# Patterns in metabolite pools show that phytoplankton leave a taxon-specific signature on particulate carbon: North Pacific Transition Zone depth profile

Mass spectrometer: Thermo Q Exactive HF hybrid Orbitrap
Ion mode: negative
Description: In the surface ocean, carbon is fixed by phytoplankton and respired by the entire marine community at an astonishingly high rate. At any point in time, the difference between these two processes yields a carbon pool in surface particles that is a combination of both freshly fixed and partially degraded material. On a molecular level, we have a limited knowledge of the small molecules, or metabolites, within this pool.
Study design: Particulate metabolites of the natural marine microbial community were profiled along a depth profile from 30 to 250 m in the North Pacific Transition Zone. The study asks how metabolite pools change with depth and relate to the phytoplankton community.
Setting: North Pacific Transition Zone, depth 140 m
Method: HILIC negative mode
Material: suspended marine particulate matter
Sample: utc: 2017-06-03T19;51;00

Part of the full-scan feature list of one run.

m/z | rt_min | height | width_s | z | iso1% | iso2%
97.958 | 14.61 | 1.4e7 | 21 | - | - | -
316.861 | 14.61 | 1.2e7 | 37 | 1 | 9 | -
79.956 | 14.61 | 7.1e6 | 26 | - | - | -
414.828 | 14.61 | 2.0e6 | 30 | - | - | -
107.944 | 14.61 | 1.4e6 | 13 | - | - | -
505.857 | 14.61 | 1.3e6 | 18 | - | - | -
642.821 | 14.61 | 1.2e6 | 24 | - | - | -
95.951 | 14.61 | 9.3e5 | 20 | - | - | -
61.001 | 14.61 | 7.5e5 | 9 | - | - | -
95.983 | 14.61 | 7.3e5 | 6 | - | - | -
292.895 | 14.62 | 6.7e6 | 21 | - | - | -
294.891 | 14.62 | 9.4e5 | 15 | - | - | -
195.927 | 14.64 | 4.1e6 | 25 | - | - | -
176.916 | 14.64 | 3.4e6 | 26 | - | - | -
96.977 | 14.64 | 2.4e6 | 29 | - | - | -
81.952 | 14.64 | 5.6e5 | 20 | - | - | -
97.029 | 14.65 | 7.0e5 | 9 | - | - | -
227.569 | 14.65 | 5.3e5 | 12 | - | - | -
96.941 | 14.67 | 2.7e6 | 21 | - | - | -
97.963 | 14.67 | 2.6e6 | 30 | - | - | -
330.842 | 14.67 | 2.5e6 | 37 | - | - | -
390.863 | 14.67 | 1.2e6 | 18 | - | - | -
114.935 | 14.67 | 1.2e6 | 125 | - | - | -
620.851 | 14.67 | 9.7e5 | 10 | - | - | -
111.946 | 14.67 | 8.9e5 | 11 | - | - | -
757.815 | 14.67 | 8.7e5 | 11 | - | - | -
89.960 | 14.67 | 4.9e5 | 13 | - | - | -
735.845 | 14.67 | 4.6e5 | 15 | - | - | -
314.865 | 14.68 | 4.7e7 | 37 | - | - | -
412.832 | 14.68 | 6.1e6 | 31 | 1 | 18 | -
532.769 | 14.68 | 2.6e6 | 30 | - | - | -
96.714 | 14.68 | 1.3e6 | 9 | - | - | -
510.800 | 14.68 | 1.3e6 | 29 | - | - | -
96.888 | 14.68 | 6.7e5 | 24 | - | - | -
512.797 | 14.68 | 4.9e5 | 25 | - | - | -
96.909 | 14.70 | 1.9e6 | 11 | - | - | -
625.794 | 14.70 | 1.3e6 | 25 | - | - | -
318.857 | 14.70 | 1.1e6 | 33 | - | - | -
534.766 | 14.71 | 1.2e6 | 25 | - | - | -
97.010 | 14.71 | 9.9e5 | 12 | - | - | -
